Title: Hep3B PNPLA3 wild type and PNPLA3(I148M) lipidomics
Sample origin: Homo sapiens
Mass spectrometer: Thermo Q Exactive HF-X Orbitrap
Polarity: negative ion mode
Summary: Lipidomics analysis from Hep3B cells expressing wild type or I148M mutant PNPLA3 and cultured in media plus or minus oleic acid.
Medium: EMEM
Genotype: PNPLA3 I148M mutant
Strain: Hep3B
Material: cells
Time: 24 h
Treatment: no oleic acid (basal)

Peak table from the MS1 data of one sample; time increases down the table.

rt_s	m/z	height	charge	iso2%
567	269.212	4.7e4	-	-
568	754.508	1.4e5	1	-
568	918.547	1.0e5	-	-
568	736.586	7.9e4	1	-
568	214.381	1.4e5	-	-
568	924.576	1.3e5	-	-
568	743.551	1.1e5	-	-
568	838.551	9.3e4	-	-
568	933.537	5.7e4	-	-
568	1612.049	4.0e4	-	-
569	786.530	1.1e5	-	-
569	369.337	9.4e4	-	-
569	908.486	7.3e4	-	-
570	866.517	1.4e5	1	-
570	975.522	1.3e5	-	-
570	1043.509	5.0e4	-	-
570	280.983	4.9e4	-	-
571	904.487	1.1e5	-	-
571	1046.480	5.8e4	-	-
572	742.550	2.6e5	-	-
572	738.510	9.1e4	1	-
573	722.554	1.3e5	-	-
573	1478.042	1.3e5	1	-
573	1504.058	9.1e4	1	-
573	978.492	8.7e4	1	-
573	774.134	7.3e4	-	-
573	454.435	5.3e4	-	-
573	935.589	4.8e4	-	-
574	652.456	2.1e5	1	-
574	813.554	5.8e4	-	-
574	227.092	4.1e4	-	-
575	706.467	1.5e5	1	-
575	774.612	1.3e5	-	-
575	844.524	9.5e4	-	-
575	608.451	5.3e4	-	-
576	1536.025	7.2e4	1	-
576	805.534	6.5e4	-	-
576	294.179	6.3e4	-	-
576	730.503	5.4e4	-	-
576	721.550	2.9e5	-	-
576	736.518	1.5e5	-	-
576	1363.036	6.2e4	-	-
576	1040.463	5.6e4	-	-
577	733.504	2.5e5	1	-
577	910.504	1.7e5	1	-
577	869.519	1.6e5	1	-
577	778.465	1.0e5	-	-
577	765.529	7.2e4	-	-
577	768.286	6.4e4	-	-
577	831.647	6.2e4	-	-
577	774.636	5.8e4	-	-
577	216.879	5.4e4	-	-
577	830.594	5.2e4	-	-
578	892.532	2.2e5	-	-
578	901.505	1.4e5	-	-
578	483.442	6.0e4	-	-
578	874.484	6.0e4	-	-
578	774.927	5.9e4	-	-
579	795.520	2.3e5	1	-
579	775.616	8.9e4	-	-
579	890.449	7.2e4	-	-
579	248.953	6.9e4	-	-
579	718.575	6.6e4	-	-
579	825.503	6.4e4	-	-
579	972.474	6.0e4	-	-
580	843.520	2.7e5	-	-
580	715.512	2.0e5	1	-
580	905.490	6.7e4	-	-
581	875.564	2.3e5	1	-
581	895.536	1.0e5	-	-
581	960.519	7.1e4	-	-
581	822.452	7.0e4	-	-
581	1563.043	6.6e4	-	-
581	228.905	5.6e4	-	-
581	1554.072	4.0e4	-	-
582	951.235	2.9e5	1	75
582	854.496	1.3e5	-	-
582	223.028	9.8e4	-	-
582	220.877	7.2e4	-	-
583	893.535	1.3e5	-	-
583	313.078	8.6e4	-	-
583	236.105	8.2e4	-	-
584	871.535	9.0e4	-	-
585	782.498	1.4e5	-	-
585	855.499	1.1e5	-	-
585	481.463	8.4e4	-	-
585	823.540	2.2e5	-	-
585	993.494	1.9e5	-	-
585	793.503	1.6e5	1	-
585	573.416	1.5e5	-	-
585	1587.046	1.1e5	-	-
585	1339.735	1.1e5	-	-
585	761.526	1.1e5	-	-
585	1589.053	9.2e4	-	-
585	765.577	8.9e4	-	-
585	864.882	8.6e4	-	-
585	841.629	7.2e4	-	-
585	233.930	6.9e4	-	-
586	987.477	2.0e5	-	-
586	1595.017	1.7e5	1	-
586	1716.042	1.5e5	-	-
586	222.878	1.1e5	-	-
586	857.975	1.0e5	-	-
586	857.041	9.9e4	-	-
586	781.522	6.6e4	-	-
587	727.600	1.5e5	1	-
587	1225.744	1.2e5	1	-
587	850.247	9.3e4	-	-
587	302.832	8.1e4	-	-
587	1617.020	8.0e4	-	-
587	232.931	7.3e4	-	-
588	797.535	3.8e5	-	-
588	1742.057	1.7e5	1	-
588	794.556	1.6e5	-	-
588	681.615	1.2e5	-	-
588	732.522	8.6e4	-	-
588	313.238	6.7e4	-	-
589	875.934	1.7e5	-	-
589	742.633	1.5e5	-	-
589	860.589	1.3e5	-	-
589	872.468	1.1e5	-	-
589	737.457	1.1e5	-	-
589	219.878	9.5e4	-	-
589	302.829	8.1e4	-	-
589	212.881	5.3e4	-	-
590	1621.033	2.4e5	1	-
590	1572.088	1.3e5	-	-
590	884.029	1.2e5	-	-
590	1618.023	1.0e5	-	-
590	220.883	8.8e4	-	-
590	221.135	6.0e4	-	-
591	900.577	2.4e5	1	-
591	748.619	5.9e4	-	-
591	221.140	5.6e4	-	-
592	819.518	3.1e5	1	-
592	299.919	2.2e5	-	-
592	883.058	1.6e5	-	-
592	1613.062	1.6e5	1	68
592	1087.494	1.2e5	1	-
592	884.049	1.1e5	-	-
592	1081.478	1.1e5	-	-
592	220.889	9.2e4	-	-
592	967.497	7.6e4	-	-
592	242.176	5.8e4	-	-
593	1768.075	3.4e5	1	57
593	891.235	1.8e5	-	-
593	839.619	1.2e5	-	-
593	1639.080	1.2e5	-	-
593	241.996	9.6e4	-	-
593	220.877	7.3e4	-	-
593	743.634	7.1e4	-	-
593	813.557	4.4e4	-	-
593	1019.509	3.0e5	1	-
593	1013.493	2.1e5	1	-
593	859.585	2.1e5	-	-
593	212.910	8.3e4	-	-
594	1790.054	9.2e4	-	-
595	922.611	1.5e5	1	-
595	271.016	8.5e4	-	-
595	741.527	6.6e4	-	-
595	248.953	4.7e4	-	-
596	868.533	2.1e5	1	-
596	901.506	5.1e4	-	-
596	791.615	4.3e4	-	-
597	836.545	3.6e5	1	19
597	788.515	8.0e4	-	-
597	236.930	5.3e4	-	-
597	228.905	4.9e4	-	-
598	822.452	1.2e5	-	-
598	800.473	1.1e5	-	-
598	816.437	6.2e4	-	-
598	756.518	5.0e4	-	-
598	499.436	4.3e4	-	-
598	674.477	4.1e4	-	-
599	754.464	2.3e5	1	-
599	664.478	9.7e4	-	-
599	872.468	8.7e4	-	-
599	329.033	7.7e4	-	-
599	829.593	7.3e4	1	-
599	751.525	7.3e4	-	-
599	796.592	5.9e4	-	-
600	763.562	2.9e5	1	19
600	718.482	1.9e5	-	-
600	866.452	6.2e4	-	-
600	767.529	5.9e4	-	-
600	817.504	4.4e4	-	-
600	689.496	4.2e4	-	-
601	660.461	8.1e4	1	-
601	787.474	5.9e4	-	-
601	676.492	1.4e5	1	-
601	529.390	1.1e5	-	-
601	804.505	6.4e4	-	-
601	242.995	5.1e4	-	-
602	780.481	1.9e5	1	-
602	830.496	1.0e5	-	-
602	848.468	6.5e4	-	-
602	664.420	4.1e4	-	-
603	759.565	1.6e5	1	-
603	300.097	7.1e4	-	-
603	813.493	4.6e4	-	-
